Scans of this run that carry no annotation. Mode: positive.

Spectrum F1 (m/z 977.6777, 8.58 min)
{133.083, 1}|{195.103, 1}|{227.198, 6}|{283.267, 1}
{309.284, 1}|{311.294, 1}|{777.497, 2}|{973.642, 6}
{973.714, 4}|{974.134, 2}|{974.562, 1}|{974.641, 6}
{974.719, 3}|{975.128, 2}|{975.648, 3}|{975.729, 1}
{976.136, 1}|{977.674, 100}

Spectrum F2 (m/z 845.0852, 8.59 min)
{239.169, 4}|{261.225, 5}|{277.217, 5}|{309.275, 7}
{338.238, 4}|{587.358, 5}|{841.031, 6}|{841.539, 20}
{841.623, 12}|{842.043, 8}|{842.115, 8}|{842.539, 11}
{842.589, 17}|{843.036, 6}|{843.108, 4}|{843.552, 26}
{843.585, 21}|{845.085, 100}

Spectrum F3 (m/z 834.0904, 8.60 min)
{81.029, 21}|{99.078, 19}|{115.075, 20}|{117.089, 37}
{175.136, 48}|{186.123, 34}|{215.137, 31}|{233.176, 28}
{273.190, 20}|{283.262, 33}|{302.207, 26}|{309.280, 27}
{389.254, 25}|{830.516, 52}|{831.027, 47}|{831.557, 100}
{832.028, 42}|{832.527, 37}

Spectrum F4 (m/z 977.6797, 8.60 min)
{199.133, 1}|{227.202, 4}|{228.209, 2}|{309.281, 2}
{346.094, 1}|{547.326, 1}|{777.493, 2}|{778.509, 2}
{973.282, 2}|{973.658, 7}|{974.134, 2}|{974.633, 4}
{974.732, 2}|{975.613, 3}|{975.724, 2}|{975.933, 1}
{976.109, 1}|{977.677, 100}

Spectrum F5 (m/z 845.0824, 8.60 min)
{126.100, 4}|{133.082, 5}|{175.109, 4}|{199.133, 4}
{309.277, 15}|{841.041, 6}|{841.410, 5}|{841.562, 20}
{841.618, 9}|{842.046, 13}|{842.087, 11}|{842.563, 14}
{842.600, 14}|{843.044, 9}|{843.101, 7}|{843.497, 7}
{843.572, 23}|{845.082, 100}

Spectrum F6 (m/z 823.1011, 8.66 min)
{87.045, 34}|{108.085, 28}|{117.090, 99}|{133.083, 27}
{157.125, 27}|{175.133, 85}|{233.172, 100}|{309.282, 37}
{349.261, 47}|{643.510, 28}|{819.533, 73}|{820.026, 33}
{820.503, 29}|{820.539, 41}|{820.597, 40}|{821.030, 37}
{821.516, 59}|{821.561, 69}

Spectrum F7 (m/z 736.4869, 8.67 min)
{133.095, 7}|{135.122, 7}|{261.223, 7}|{277.214, 7}
{305.232, 7}|{309.278, 16}|{310.283, 10}|{311.290, 8}
{397.383, 6}|{696.408, 7}|{732.487, 7}|{733.471, 27}
{733.556, 12}|{733.974, 28}|{734.499, 15}|{734.562, 10}
{734.971, 13}|{736.481, 100}

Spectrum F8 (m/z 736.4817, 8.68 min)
{103.039, 10}|{133.087, 11}|{277.834, 7}|{283.261, 9}
{307.271, 10}|{309.278, 20}|{342.269, 7}|{380.807, 9}
{616.358, 7}|{618.400, 7}|{729.963, 8}|{732.572, 11}
{733.470, 22}|{733.537, 16}|{733.990, 22}|{734.530, 20}
{734.962, 15}|{736.485, 100}

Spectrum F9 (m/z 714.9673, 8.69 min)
{166.097, 21}|{217.108, 26}|{233.178, 32}|{280.272, 19}
{305.254, 35}|{309.285, 31}|{311.297, 27}|{325.270, 23}
{407.367, 19}|{433.223, 19}|{465.269, 21}|{694.473, 25}
{711.463, 96}|{711.525, 31}|{711.959, 30}|{712.465, 68}
{712.666, 24}|{714.972, 100}

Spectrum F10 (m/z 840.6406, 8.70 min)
{121.100, 16}|{133.088, 15}|{227.199, 100}|{283.261, 35}
{309.279, 27}|{645.417, 18}|{711.383, 15}|{836.539, 23}
{837.034, 37}|{837.527, 60}|{837.599, 31}|{838.043, 24}
{838.522, 31}|{838.585, 29}|{838.626, 33}|{838.891, 18}
{839.033, 34}|{840.636, 79}

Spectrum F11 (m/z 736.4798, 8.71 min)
{179.092, 23}|{215.136, 23}|{265.252, 20}|{309.279, 50}
{311.288, 20}|{321.250, 30}|{367.356, 32}|{368.364, 21}
{621.305, 19}|{687.350, 20}|{693.472, 20}|{732.987, 55}
{733.477, 100}|{733.552, 40}|{733.977, 48}|{734.466, 34}
{734.519, 22}|{734.977, 65}

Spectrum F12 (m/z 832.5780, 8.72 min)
{115.076, 43}|{117.091, 87}|{175.133, 59}|{186.124, 72}
{215.136, 71}|{233.173, 62}|{244.164, 60}|{273.186, 42}
{302.209, 79}|{828.494, 48}|{828.531, 48}|{829.034, 66}
{829.521, 75}|{829.585, 85}|{829.638, 51}|{830.064, 100}
{830.558, 88}|{831.035, 65}

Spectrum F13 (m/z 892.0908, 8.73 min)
{175.137, 8}|{277.216, 10}|{307.265, 9}|{309.280, 24}
{310.281, 11}|{321.242, 7}|{811.021, 8}|{848.513, 8}
{888.568, 14}|{888.617, 16}|{888.676, 7}|{889.059, 10}
{889.114, 9}|{889.543, 21}|{889.622, 100}|{890.077, 25}
{890.528, 18}|{892.085, 41}

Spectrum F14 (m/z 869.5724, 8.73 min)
{227.201, 15}|{283.263, 20}|{307.258, 18}|{309.280, 55}
{505.327, 15}|{789.012, 16}|{865.558, 43}|{865.618, 24}
{865.670, 26}|{866.073, 35}|{866.546, 28}|{866.635, 26}
{866.884, 26}|{867.049, 21}|{867.569, 66}|{867.684, 15}
{868.067, 59}|{869.570, 100}

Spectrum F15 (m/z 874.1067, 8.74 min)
{175.110, 6}|{283.265, 14}|{291.226, 5}|{307.282, 8}
{309.276, 9}|{310.287, 6}|{311.291, 18}|{789.011, 12}
{869.562, 7}|{870.076, 41}|{870.579, 40}|{871.090, 10}
{871.572, 14}|{871.619, 25}|{872.071, 12}|{872.130, 7}
{872.572, 18}|{874.102, 100}

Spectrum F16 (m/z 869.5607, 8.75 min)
{127.053, 16}|{215.132, 19}|{307.263, 35}|{308.264, 16}
{309.287, 63}|{311.299, 37}|{323.262, 22}|{781.524, 22}
{785.007, 19}|{789.961, 16}|{865.555, 52}|{865.593, 53}
{866.063, 46}|{866.106, 31}|{866.550, 70}|{866.881, 19}
{867.073, 51}|{867.567, 100}

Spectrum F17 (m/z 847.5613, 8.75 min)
{81.070, 2}|{117.091, 3}|{227.129, 2}|{233.174, 2}
{307.261, 3}|{309.279, 8}|{310.280, 2}|{843.559, 6}
{843.633, 3}|{844.079, 5}|{844.576, 40}|{844.646, 4}
{845.074, 26}|{845.595, 100}|{846.047, 12}|{847.558, 21}

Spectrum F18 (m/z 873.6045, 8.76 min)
{215.131, 6}|{283.265, 4}|{307.263, 4}|{309.272, 7}
{309.296, 4}|{311.294, 4}|{351.279, 4}|{791.012, 4}
{869.571, 31}|{870.068, 54}|{870.571, 34}|{870.636, 6}
{871.086, 11}|{871.120, 12}|{871.624, 19}|{871.711, 4}
{872.091, 6}|{873.601, 100}

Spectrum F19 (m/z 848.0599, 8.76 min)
{115.077, 5}|{117.092, 9}|{175.134, 7}|{307.264, 12}
{309.280, 17}|{310.286, 7}|{325.277, 4}|{355.253, 4}
{844.075, 5}|{844.480, 4}|{844.582, 34}|{844.713, 4}
{845.081, 39}|{845.501, 9}|{845.593, 100}|{846.044, 18}
{846.198, 4}|{848.050, 40}

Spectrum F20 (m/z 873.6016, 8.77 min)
{117.090, 3}|{221.154, 3}|{243.196, 3}|{283.267, 3}
{307.266, 5}|{309.278, 13}|{323.251, 5}|{335.222, 3}
{791.029, 4}|{869.577, 33}|{870.074, 27}|{870.579, 21}
{871.069, 14}|{871.147, 7}|{871.560, 10}|{871.616, 14}
{872.080, 5}|{873.599, 100}

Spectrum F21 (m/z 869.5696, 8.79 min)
{283.259, 7}|{307.259, 11}|{309.276, 31}|{310.289, 6}
{323.255, 8}|{373.193, 6}|{467.374, 6}|{782.019, 7}
{790.529, 11}|{865.562, 15}|{866.057, 27}|{866.549, 20}
{866.644, 14}|{867.078, 25}|{867.554, 23}|{867.617, 15}
{868.048, 9}|{869.570, 100}

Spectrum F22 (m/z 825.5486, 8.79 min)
{101.061, 9}|{175.133, 7}|{227.204, 6}|{283.262, 5}
{307.266, 13}|{309.280, 16}|{322.253, 7}|{821.522, 7}
{821.588, 7}|{822.037, 11}|{822.586, 7}|{823.002, 6}
{823.052, 8}|{823.468, 6}|{823.530, 34}|{823.624, 12}
{824.032, 15}|{825.544, 100}

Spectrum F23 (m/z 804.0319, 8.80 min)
{199.134, 9}|{265.249, 6}|{283.252, 6}|{307.266, 19}
{308.272, 6}|{309.277, 49}|{310.285, 6}|{311.302, 8}
{785.029, 6}|{800.519, 22}|{801.004, 16}|{801.044, 14}
{801.422, 6}|{801.567, 95}|{801.817, 7}|{802.024, 25}
{802.531, 49}|{804.034, 100}

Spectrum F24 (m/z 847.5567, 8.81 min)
{117.090, 12}|{175.136, 9}|{204.158, 11}|{233.176, 15}
{291.223, 6}|{307.263, 19}|{309.278, 23}|{310.281, 10}
{311.298, 8}|{828.552, 9}|{843.549, 12}|{843.608, 7}
{844.047, 12}|{844.572, 28}|{845.072, 22}|{845.586, 44}
{846.037, 10}|{847.555, 100}

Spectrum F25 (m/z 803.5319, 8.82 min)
{89.061, 5}|{121.100, 3}|{133.089, 3}|{171.101, 3}
{265.259, 5}|{273.171, 3}|{307.266, 11}|{309.282, 24}
{409.281, 3}|{799.496, 8}|{799.541, 4}|{799.606, 5}
{800.525, 12}|{801.041, 10}|{801.570, 38}|{801.851, 3}
{802.014, 30}|{803.530, 100}

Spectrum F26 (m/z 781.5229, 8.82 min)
{87.038, 6}|{171.138, 7}|{283.263, 7}|{307.270, 22}
{309.277, 32}|{323.278, 7}|{367.271, 8}|{545.394, 6}
{777.464, 6}|{777.609, 8}|{778.031, 12}|{778.520, 17}
{778.581, 6}|{779.037, 14}|{779.500, 45}|{779.573, 12}
{780.006, 23}|{781.517, 100}

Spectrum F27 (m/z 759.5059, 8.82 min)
{145.087, 2}|{161.096, 2}|{259.200, 3}|{307.260, 8}
{308.266, 3}|{309.281, 10}|{310.285, 2}|{325.267, 2}
{557.364, 3}|{755.475, 4}|{756.019, 5}|{756.479, 7}
{756.575, 3}|{756.996, 3}|{757.544, 100}|{757.932, 2}
{757.986, 24}|{759.503, 32}

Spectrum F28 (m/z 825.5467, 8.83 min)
{102.061, 5}|{133.085, 6}|{265.254, 4}|{277.221, 4}
{283.261, 7}|{307.265, 11}|{308.277, 4}|{309.280, 24}
{324.257, 5}|{801.454, 4}|{821.531, 10}|{821.601, 6}
{822.546, 7}|{823.043, 8}|{823.526, 15}|{823.574, 18}
{823.643, 6}|{825.544, 100}

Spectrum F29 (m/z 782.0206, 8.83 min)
{87.044, 8}|{245.229, 5}|{283.267, 6}|{307.267, 21}
{309.278, 35}|{310.286, 6}|{311.297, 8}|{762.011, 7}
{778.014, 6}|{778.506, 9}|{778.591, 8}|{779.010, 12}
{779.043, 14}|{779.507, 36}|{779.598, 8}|{780.017, 23}
{780.514, 42}|{782.019, 100}

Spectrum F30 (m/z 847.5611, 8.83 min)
{99.082, 13}|{117.091, 8}|{169.118, 6}|{177.117, 7}
{233.175, 9}|{307.263, 7}|{309.281, 27}|{323.260, 11}
{759.504, 15}|{827.580, 6}|{843.536, 13}|{843.584, 10}
{844.039, 19}|{844.551, 17}|{845.054, 11}|{845.185, 8}
{845.584, 38}|{847.557, 100}

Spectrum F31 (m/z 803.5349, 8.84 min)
{89.058, 4}|{283.260, 5}|{307.265, 17}|{308.266, 3}
{309.279, 21}|{310.284, 4}|{323.256, 6}|{784.024, 3}
{799.523, 7}|{799.592, 4}|{800.017, 3}|{800.549, 8}
{801.036, 9}|{801.309, 3}|{801.519, 24}|{801.568, 27}
{802.021, 10}|{803.531, 100}

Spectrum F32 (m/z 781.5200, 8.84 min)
{147.120, 5}|{307.265, 12}|{309.281, 33}|{310.281, 9}
{311.288, 12}|{323.255, 7}|{762.032, 5}|{773.499, 4}
{777.504, 13}|{777.589, 7}|{778.029, 7}|{778.511, 7}
{779.044, 14}|{779.499, 27}|{779.537, 30}|{779.647, 5}
{780.001, 21}|{781.517, 100}

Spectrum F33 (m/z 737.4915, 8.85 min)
{91.054, 7}|{95.084, 10}|{241.171, 7}|{262.255, 41}
{266.260, 7}|{283.267, 21}|{284.261, 7}|{307.264, 15}
{309.281, 33}|{310.282, 9}|{562.512, 13}|{733.508, 8}
{734.500, 12}|{734.996, 11}|{735.476, 46}|{735.525, 22}
{735.982, 29}|{737.493, 100}

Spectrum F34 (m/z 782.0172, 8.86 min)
{133.089, 3}|{199.133, 3}|{283.262, 3}|{307.266, 13}
{309.281, 16}|{310.280, 5}|{311.291, 2}|{323.257, 3}
{737.484, 3}|{739.512, 2}|{777.983, 3}|{778.510, 5}
{778.552, 4}|{779.032, 9}|{779.513, 12}|{780.001, 15}
{780.508, 31}|{782.019, 100}

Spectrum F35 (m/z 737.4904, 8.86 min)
{262.253, 15}|{283.264, 15}|{299.060, 7}|{307.262, 13}
{309.278, 21}|{310.283, 7}|{311.290, 7}|{359.026, 5}
{562.522, 8}|{724.575, 8}|{734.483, 8}|{734.833, 5}
{734.956, 10}|{735.018, 7}|{735.475, 33}|{735.573, 5}
{735.974, 26}|{737.493, 100}

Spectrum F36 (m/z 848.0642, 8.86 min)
{108.086, 7}|{117.091, 14}|{133.087, 7}|{175.137, 22}
{200.123, 6}|{233.177, 12}|{262.195, 11}|{307.265, 12}
{309.281, 34}|{844.575, 15}|{845.035, 9}|{845.083, 8}
{845.521, 7}|{845.583, 17}|{846.045, 7}|{846.437, 7}
{846.544, 57}|{848.059, 100}

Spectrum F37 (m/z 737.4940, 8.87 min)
{109.099, 5}|{133.088, 7}|{177.113, 4}|{262.252, 17}
{283.265, 8}|{307.261, 24}|{308.273, 5}|{309.280, 22}
{544.516, 4}|{562.527, 7}|{717.995, 5}|{724.569, 9}
{733.500, 5}|{734.480, 10}|{734.785, 4}|{735.480, 44}
{735.980, 27}|{737.491, 100}

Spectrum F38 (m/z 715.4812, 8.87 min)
{107.881, 6}|{109.102, 6}|{123.120, 9}|{149.097, 6}
{175.132, 11}|{283.266, 11}|{307.262, 18}|{308.272, 10}
{309.281, 30}|{310.285, 15}|{321.248, 6}|{479.244, 6}
{712.432, 7}|{712.484, 15}|{712.935, 7}|{713.511, 87}
{713.966, 59}|{715.478, 100}

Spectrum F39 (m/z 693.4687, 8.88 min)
{89.058, 12}|{133.085, 26}|{161.126, 15}|{227.209, 11}
{233.122, 11}|{283.266, 24}|{307.263, 40}|{309.280, 29}
{310.289, 12}|{453.290, 10}|{690.473, 23}|{690.502, 19}
{690.939, 11}|{691.354, 12}|{691.450, 78}|{691.513, 27}
{691.954, 65}|{693.463, 100}

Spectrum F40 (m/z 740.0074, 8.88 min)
{262.255, 14}|{280.262, 6}|{283.264, 6}|{307.262, 9}
{308.265, 4}|{309.283, 12}|{310.287, 6}|{503.111, 4}
{544.500, 5}|{562.522, 7}|{724.567, 14}|{735.977, 5}
{736.480, 15}|{736.989, 9}|{737.493, 100}|{737.583, 5}
{737.995, 99}|{738.498, 46}

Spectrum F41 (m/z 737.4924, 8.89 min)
{87.044, 3}|{262.255, 8}|{283.264, 8}|{307.264, 13}
{308.264, 6}|{309.280, 20}|{311.294, 5}|{562.526, 6}
{717.501, 3}|{718.008, 3}|{724.581, 7}|{733.985, 3}
{734.429, 3}|{734.488, 8}|{735.006, 7}|{735.475, 20}
{735.974, 13}|{737.492, 100}

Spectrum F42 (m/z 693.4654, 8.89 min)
{117.092, 6}|{263.238, 7}|{283.262, 13}|{307.261, 14}
{309.280, 26}|{310.287, 6}|{312.309, 8}|{347.160, 7}
{351.733, 7}|{367.358, 8}|{488.844, 7}|{558.397, 8}
{690.450, 10}|{690.937, 7}|{691.453, 59}|{691.501, 22}
{691.952, 25}|{693.467, 100}

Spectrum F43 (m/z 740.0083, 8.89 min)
{93.072, 3}|{262.253, 17}|{263.259, 5}|{307.263, 7}
{308.265, 4}|{309.281, 10}|{544.520, 6}|{562.521, 8}
{563.531, 3}|{724.570, 9}|{725.570, 5}|{736.485, 15}
{736.987, 15}|{737.493, 100}|{737.644, 3}|{737.994, 84}
{738.494, 45}|{739.999, 5}

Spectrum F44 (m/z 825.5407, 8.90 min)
{101.058, 5}|{307.268, 8}|{309.278, 24}|{310.283, 9}
{323.256, 8}|{737.985, 12}|{738.493, 6}|{746.490, 8}
{747.000, 8}|{821.508, 11}|{821.588, 6}|{821.639, 7}
{822.056, 10}|{822.552, 10}|{823.061, 11}|{823.546, 14}
{823.609, 10}|{825.541, 100}

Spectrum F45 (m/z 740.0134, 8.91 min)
{262.254, 14}|{263.260, 5}|{280.264, 3}|{283.264, 3}
{307.265, 4}|{309.278, 11}|{310.283, 3}|{544.505, 3}
{562.524, 7}|{563.513, 2}|{724.574, 15}|{725.576, 4}
{736.484, 8}|{736.993, 9}|{737.387, 3}|{737.492, 100}
{737.992, 75}|{738.496, 38}

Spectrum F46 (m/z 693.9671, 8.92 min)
{217.089, 13}|{227.131, 13}|{275.123, 16}|{307.268, 12}
{309.273, 15}|{347.193, 18}|{365.196, 19}|{468.308, 11}
{485.345, 14}|{549.423, 11}|{557.378, 16}|{592.449, 13}
{673.472, 18}|{690.987, 12}|{691.458, 62}|{691.955, 30}
{692.458, 49}|{693.968, 100}

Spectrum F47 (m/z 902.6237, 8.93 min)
{83.050, 5}|{215.132, 11}|{307.261, 5}|{309.286, 13}
{311.296, 5}|{389.248, 5}|{445.268, 6}|{822.536, 6}
{825.542, 8}|{898.573, 9}|{898.619, 6}|{899.080, 6}
{899.594, 10}|{899.643, 19}|{900.096, 10}|{900.145, 7}
{900.621, 18}|{902.625, 100}

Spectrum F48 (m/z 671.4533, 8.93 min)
{137.115, 11}|{209.151, 10}|{279.229, 10}|{283.266, 11}
{291.064, 9}|{307.264, 23}|{308.265, 24}|{309.278, 24}
{310.285, 20}|{323.275, 12}|{518.823, 8}|{668.425, 11}
{668.484, 13}|{669.351, 9}|{669.436, 34}|{669.492, 55}
{669.948, 32}|{671.462, 100}

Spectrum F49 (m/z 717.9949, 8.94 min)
{89.060, 3}|{185.086, 3}|{283.259, 3}|{307.264, 6}
{308.264, 3}|{309.283, 17}|{310.275, 4}|{311.288, 2}
{353.305, 2}|{713.953, 3}|{714.468, 17}|{714.515, 6}
{714.971, 16}|{715.477, 93}|{715.527, 54}|{715.981, 100}
{716.096, 3}|{716.483, 53}

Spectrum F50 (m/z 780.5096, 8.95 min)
{81.071, 5}|{93.071, 4}|{161.133, 4}|{177.109, 5}
{263.237, 6}|{307.264, 6}|{309.279, 17}|{310.289, 5}
{323.258, 10}|{523.356, 4}|{656.246, 4}|{693.970, 5}
{776.546, 6}|{777.047, 5}|{777.540, 11}|{778.044, 14}
{778.516, 6}|{780.509, 100}

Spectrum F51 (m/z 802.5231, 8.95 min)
{277.219, 8}|{307.267, 8}|{309.279, 30}|{311.295, 10}
{323.255, 9}|{654.414, 7}|{715.474, 8}|{715.974, 8}
{798.506, 6}|{798.993, 11}|{799.040, 10}|{799.445, 6}
{799.522, 13}|{799.564, 15}|{799.833, 6}|{800.049, 17}
{800.521, 22}|{802.521, 100}

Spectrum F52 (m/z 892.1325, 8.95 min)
{99.082, 24}|{115.077, 33}|{117.091, 70}|{175.133, 52}
{215.150, 30}|{233.175, 36}|{244.167, 31}|{291.216, 21}
{309.278, 53}|{331.247, 20}|{804.537, 29}|{888.087, 34}
{888.579, 96}|{889.087, 100}|{889.578, 81}|{889.659, 35}
{890.057, 33}|{890.580, 98}

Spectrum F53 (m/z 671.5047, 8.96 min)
{173.156, 3}|{175.133, 3}|{245.233, 4}|{261.209, 3}
{263.238, 3}|{283.260, 5}|{307.260, 9}|{308.267, 5}
{309.284, 9}|{544.359, 3}|{667.945, 4}|{668.459, 7}
{669.438, 12}|{669.480, 17}|{669.744, 3}|{669.891, 4}
{669.937, 7}|{671.505, 100}

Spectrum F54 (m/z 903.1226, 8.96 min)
{259.157, 3}|{309.283, 8}|{818.521, 3}|{825.043, 5}
{825.538, 3}|{898.555, 4}|{899.076, 4}|{899.383, 3}
{899.558, 4}|{899.606, 7}|{899.670, 4}|{899.724, 3}
{900.097, 8}|{900.158, 6}|{900.646, 13}|{901.079, 5}
{901.608, 20}|{903.126, 100}

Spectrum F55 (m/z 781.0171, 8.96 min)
{89.058, 7}|{109.067, 7}|{133.086, 9}|{175.132, 7}
{283.265, 7}|{307.263, 11}|{309.278, 25}|{323.258, 16}
{701.454, 6}|{733.517, 6}|{747.995, 6}|{777.510, 18}
{777.589, 10}|{778.023, 17}|{778.513, 13}|{779.018, 16}
{779.509, 12}|{781.011, 100}

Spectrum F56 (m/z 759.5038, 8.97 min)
{89.060, 3}|{117.090, 3}|{307.261, 12}|{308.269, 2}
{309.282, 18}|{313.272, 3}|{323.259, 5}|{337.277, 3}
{715.455, 3}|{755.537, 3}|{756.493, 7}|{756.538, 3}
{756.577, 4}|{757.010, 7}|{757.516, 9}|{757.569, 4}
{757.627, 3}|{759.504, 100}

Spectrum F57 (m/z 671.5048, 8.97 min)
{173.148, 3}|{175.132, 3}|{263.246, 3}|{265.249, 3}
{283.267, 9}|{307.267, 6}|{308.272, 3}|{309.274, 9}
{310.280, 6}|{321.245, 3}|{323.265, 3}|{580.307, 3}
{667.935, 3}|{668.420, 4}|{668.465, 4}|{669.456, 12}
{669.962, 4}|{671.510, 100}

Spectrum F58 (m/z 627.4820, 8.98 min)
{185.950, 3}|{226.911, 4}|{231.221, 4}|{251.094, 3}
{265.169, 3}|{307.266, 3}|{309.279, 7}|{421.382, 3}
{479.992, 3}|{542.009, 7}|{548.479, 3}|{623.024, 4}
{624.036, 46}|{624.903, 4}|{625.052, 6}|{625.325, 3}
{625.454, 14}|{627.482, 100}

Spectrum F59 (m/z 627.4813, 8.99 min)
{146.106, 3}|{147.113, 4}|{244.213, 3}|{283.268, 7}
{307.266, 4}|{309.281, 6}|{446.260, 3}|{560.011, 3}
{623.037, 3}|{624.034, 84}|{624.406, 5}|{624.496, 3}
{624.915, 4}|{625.037, 22}|{625.337, 4}|{625.453, 10}
{625.545, 7}|{627.481, 100}

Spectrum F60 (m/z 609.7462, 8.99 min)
{87.049, 6}|{101.067, 6}|{183.116, 7}|{248.156, 7}
{260.234, 21}|{261.172, 7}|{320.145, 7}|{352.234, 8}
{360.747, 7}|{393.357, 7}|{399.754, 7}|{588.534, 16}
{589.550, 12}|{606.453, 9}|{606.913, 7}|{607.391, 11}
{607.471, 10}|{609.749, 100}

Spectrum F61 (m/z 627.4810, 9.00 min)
{175.132, 4}|{245.935, 5}|{311.299, 6}|{323.250, 4}
{395.973, 4}|{542.012, 7}|{588.562, 4}|{589.538, 5}
{623.031, 6}|{623.929, 6}|{624.033, 100}|{624.457, 5}
{624.783, 5}|{625.030, 15}|{625.415, 10}|{625.474, 5}
{625.554, 4}|{627.481, 98}

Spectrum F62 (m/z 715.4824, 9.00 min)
{101.071, 3}|{251.081, 3}|{251.237, 3}|{280.166, 3}
{307.264, 13}|{308.268, 4}|{309.277, 8}|{311.290, 3}
{323.255, 6}|{349.224, 3}|{532.309, 2}|{575.414, 3}
{711.544, 6}|{711.969, 4}|{712.449, 3}|{713.482, 7}
{713.532, 7}|{715.479, 100}

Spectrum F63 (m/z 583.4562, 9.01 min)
{79.065, 3}|{81.030, 4}|{82.080, 3}|{117.090, 7}
{137.064, 3}|{200.086, 3}|{227.135, 4}|{291.213, 3}
{327.819, 3}|{431.249, 3}|{558.025, 8}|{580.386, 7}
{580.472, 3}|{581.044, 4}|{581.340, 4}|{581.432, 10}
{581.898, 5}|{583.452, 100}

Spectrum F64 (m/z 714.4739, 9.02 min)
{133.087, 6}|{175.100, 7}|{175.134, 5}|{177.113, 8}
{189.113, 5}|{307.262, 5}|{309.280, 44}|{310.291, 8}
{311.288, 7}|{323.264, 8}|{433.302, 5}|{695.496, 8}
{710.559, 6}|{711.479, 8}|{711.545, 11}|{711.973, 5}
{712.492, 11}|{714.470, 100}

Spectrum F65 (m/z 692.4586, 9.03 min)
{235.201, 6}|{263.245, 6}|{265.253, 8}|{307.265, 13}
{309.280, 32}|{310.280, 9}|{323.262, 13}|{324.263, 12}
{379.253, 6}|{488.329, 6}|{557.378, 9}|{674.462, 9}
{689.359, 6}|{689.487, 22}|{689.974, 6}|{690.451, 15}
{690.946, 9}|{692.456, 100}

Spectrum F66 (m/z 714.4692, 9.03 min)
{108.086, 7}|{283.267, 9}|{307.273, 7}|{308.268, 7}
{309.280, 24}|{311.283, 4}|{323.269, 6}|{418.226, 4}
{441.380, 5}|{694.641, 5}|{711.419, 5}|{711.559, 9}
{711.983, 7}|{712.449, 5}|{712.497, 7}|{712.542, 7}
{712.713, 5}|{714.470, 100}

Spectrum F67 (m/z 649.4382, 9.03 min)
{133.085, 42}|{137.134, 22}|{155.106, 23}|{193.112, 23}
{233.136, 23}|{309.277, 59}|{329.246, 25}|{411.364, 37}
{412.152, 31}|{571.915, 27}|{584.406, 26}|{617.924, 24}
{636.404, 27}|{645.467, 25}|{646.443, 29}|{646.490, 84}
{647.462, 100}|{647.539, 38}

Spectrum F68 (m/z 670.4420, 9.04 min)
{121.063, 14}|{136.122, 17}|{283.263, 16}|{307.258, 26}
{309.280, 50}|{312.308, 25}|{323.278, 15}|{431.312, 14}
{625.418, 16}|{659.968, 18}|{666.930, 22}|{667.427, 19}
{667.477, 18}|{667.518, 27}|{667.927, 28}|{668.459, 42}
{668.753, 14}|{670.444, 100}

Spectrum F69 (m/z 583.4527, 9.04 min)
{81.034, 5}|{97.102, 11}|{118.096, 5}|{151.155, 4}
{175.132, 17}|{181.198, 4}|{227.033, 5}|{243.937, 4}
{283.276, 5}|{309.293, 9}|{369.973, 5}|{502.488, 4}
{558.015, 5}|{558.978, 5}|{563.466, 5}|{581.439, 11}
{581.493, 7}|{583.456, 100}

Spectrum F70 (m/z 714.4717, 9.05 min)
{173.154, 3}|{221.142, 4}|{307.262, 5}|{308.272, 4}
{309.279, 22}|{310.287, 4}|{311.307, 4}|{323.266, 3}
{695.492, 4}|{710.555, 4}|{711.453, 3}|{711.500, 6}
{711.537, 8}|{711.572, 8}|{711.993, 4}|{712.457, 5}
{712.501, 5}|{714.471, 100}

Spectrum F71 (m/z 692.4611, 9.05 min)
{89.060, 12}|{95.081, 7}|{133.092, 10}|{163.115, 8}
{238.150, 6}|{283.259, 6}|{293.213, 6}|{307.266, 9}
{309.281, 34}|{323.254, 8}|{353.196, 8}|{406.294, 6}
{407.341, 6}|{557.384, 8}|{680.142, 8}|{689.474, 11}
{690.480, 16}|{692.460, 100}

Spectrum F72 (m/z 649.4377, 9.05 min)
{135.081, 5}|{161.127, 6}|{169.169, 5}|{175.111, 5}
{217.102, 9}|{239.092, 5}|{244.169, 5}|{307.263, 11}
{309.279, 21}|{358.343, 5}|{411.372, 9}|{645.802, 6}
{646.438, 9}|{646.473, 7}|{646.541, 7}|{647.461, 19}
{647.909, 6}|{649.438, 100}

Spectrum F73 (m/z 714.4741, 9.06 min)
{117.086, 11}|{177.176, 7}|{309.279, 17}|{310.283, 8}
{311.285, 6}|{349.186, 5}|{457.288, 6}|{673.568, 6}
{703.981, 8}|{710.590, 7}|{710.979, 5}|{711.486, 15}
{711.527, 14}|{712.480, 13}|{712.534, 8}|{712.798, 5}
{712.972, 8}|{714.468, 100}

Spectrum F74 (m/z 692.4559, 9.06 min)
{81.069, 9}|{99.043, 6}|{137.137, 6}|{283.153, 8}
{307.259, 12}|{309.278, 24}|{343.223, 8}|{347.182, 7}
{451.271, 6}|{477.816, 6}|{631.461, 7}|{667.802, 7}
{688.151, 8}|{689.515, 9}|{689.984, 8}|{690.455, 23}
{690.547, 9}|{692.461, 100}
